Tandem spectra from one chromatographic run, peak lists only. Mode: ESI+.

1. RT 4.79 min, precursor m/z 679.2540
m/z (Th) & abundance \\
137.098 & 56 \\
149.060 & 93 \\
160.991 & 155 \\
163.073 & 65 \\
179.006 & 57 \\
212.130 & 92 \\
219.093 & 66 \\
337.105 & 537 \\
338.115 & 255 \\
365.138 & 999 \\
366.140 & 265 \\
619.228 & 119 \\
620.226 & 83 \\
677.439 & 84 \\

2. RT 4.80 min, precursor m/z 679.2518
m/z (Th) & abundance \\
109.100 & 71 \\
115.079 & 60 \\
164.079 & 69 \\
179.003 & 78 \\
192.184 & 63 \\
223.132 & 58 \\
337.106 & 616 \\
338.113 & 192 \\
346.238 & 52 \\
363.220 & 53 \\
365.138 & 999 \\
366.141 & 109 \\
619.222 & 232 \\
677.407 & 57 \\

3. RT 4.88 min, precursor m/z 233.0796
m/z (Th) & abundance \\
93.067 & 117 \\
96.090 & 158 \\
105.034 & 420 \\
106.035 & 308 \\
166.989 & 125 \\
167.038 & 125 \\
199.004 & 208 \\
205.132 & 212 \\
209.048 & 200 \\
214.992 & 150 \\
215.069 & 162 \\
217.165 & 142 \\
221.083 & 150 \\
233.078 & 999 \\

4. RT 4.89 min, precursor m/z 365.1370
m/z (Th) & abundance \\
83.050 & 83 \\
109.033 & 93 \\
113.057 & 51 \\
136.012 & 54 \\
149.101 & 51 \\
154.936 & 53 \\
191.151 & 53 \\
225.144 & 53 \\
244.114 & 55 \\
281.131 & 52 \\
290.993 & 48 \\
307.086 & 56 \\
363.189 & 48 \\
365.136 & 999 \\

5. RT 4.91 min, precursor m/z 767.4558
m/z (Th) & abundance \\
108.095 & 54 \\
193.094 & 59 \\
227.127 & 88 \\
266.992 & 85 \\
308.237 & 67 \\
323.147 & 69 \\
335.216 & 55 \\
377.178 & 56 \\
437.211 & 67 \\
579.357 & 171 \\
580.346 & 112 \\
581.337 & 64 \\
765.453 & 77 \\
767.453 & 999 \\

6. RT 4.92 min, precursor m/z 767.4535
m/z (Th) & abundance \\
125.096 & 95 \\
196.132 & 81 \\
211.094 & 213 \\
219.095 & 78 \\
234.134 & 78 \\
337.102 & 152 \\
376.809 & 82 \\
381.201 & 92 \\
401.308 & 89 \\
459.304 & 101 \\
580.351 & 123 \\
764.410 & 89 \\
765.428 & 182 \\
767.453 & 999 \\

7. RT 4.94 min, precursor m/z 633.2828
m/z (Th) & abundance \\
125.103 & 45 \\
159.116 & 33 \\
160.992 & 33 \\
193.129 & 37 \\
227.132 & 37 \\
248.080 & 34 \\
320.141 & 301 \\
320.227 & 46 \\
323.186 & 37 \\
327.659 & 38 \\
335.219 & 33 \\
337.111 & 125 \\
390.166 & 41 \\
633.283 & 999 \\

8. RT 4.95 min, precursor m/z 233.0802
m/z (Th) & abundance \\
101.026 & 321 \\
102.027 & 314 \\
105.031 & 75 \\
157.091 & 93 \\
173.157 & 68 \\
174.993 & 98 \\
176.095 & 100 \\
181.063 & 73 \\
191.969 & 110 \\
216.162 & 63 \\
233.082 & 999 \\

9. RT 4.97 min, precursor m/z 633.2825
m/z (Th) & abundance \\
94.069 & 25 \\
181.065 & 37 \\
207.143 & 25 \\
227.128 & 52 \\
247.076 & 59 \\
317.116 & 29 \\
320.140 & 176 \\
321.141 & 61 \\
337.103 & 117 \\
337.276 & 30 \\
447.225 & 29 \\
630.352 & 30 \\
631.413 & 28 \\
633.285 & 999 \\

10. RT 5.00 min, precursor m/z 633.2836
m/z (Th) & abundance \\
224.079 & 142 \\
244.006 & 147 \\
249.067 & 182 \\
251.211 & 201 \\
276.864 & 134 \\
315.165 & 134 \\
319.233 & 185 \\
320.138 & 260 \\
337.114 & 228 \\
361.282 & 142 \\
395.162 & 150 \\
417.202 & 137 \\
630.403 & 139 \\
633.284 & 999 \\

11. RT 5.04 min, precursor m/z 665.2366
m/z (Th) & abundance \\
115.054 & 50 \\
124.083 & 110 \\
133.086 & 55 \\
210.113 & 50 \\
293.094 & 46 \\
312.910 & 40 \\
337.109 & 709 \\
338.109 & 159 \\
349.196 & 78 \\
351.123 & 999 \\
352.123 & 200 \\
431.204 & 59 \\
439.106 & 44 \\
661.873 & 44 \\

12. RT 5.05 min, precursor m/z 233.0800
m/z (Th) & abundance \\
83.084 & 89 \\
107.086 & 99 \\
108.079 & 81 \\
109.102 & 115 \\
119.047 & 86 \\
160.994 & 89 \\
163.910 & 86 \\
175.016 & 91 \\
176.152 & 94 \\
192.052 & 97 \\
212.988 & 128 \\
217.081 & 86 \\
218.073 & 112 \\
233.078 & 999 \\

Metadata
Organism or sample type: Homo sapiens
Mass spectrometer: maXis
Recent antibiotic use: <1 month
Material: stool
Extract: ethanol extraction
Dataset: CMI - UVA Fecal Metabolomics 10.11.2018
Repository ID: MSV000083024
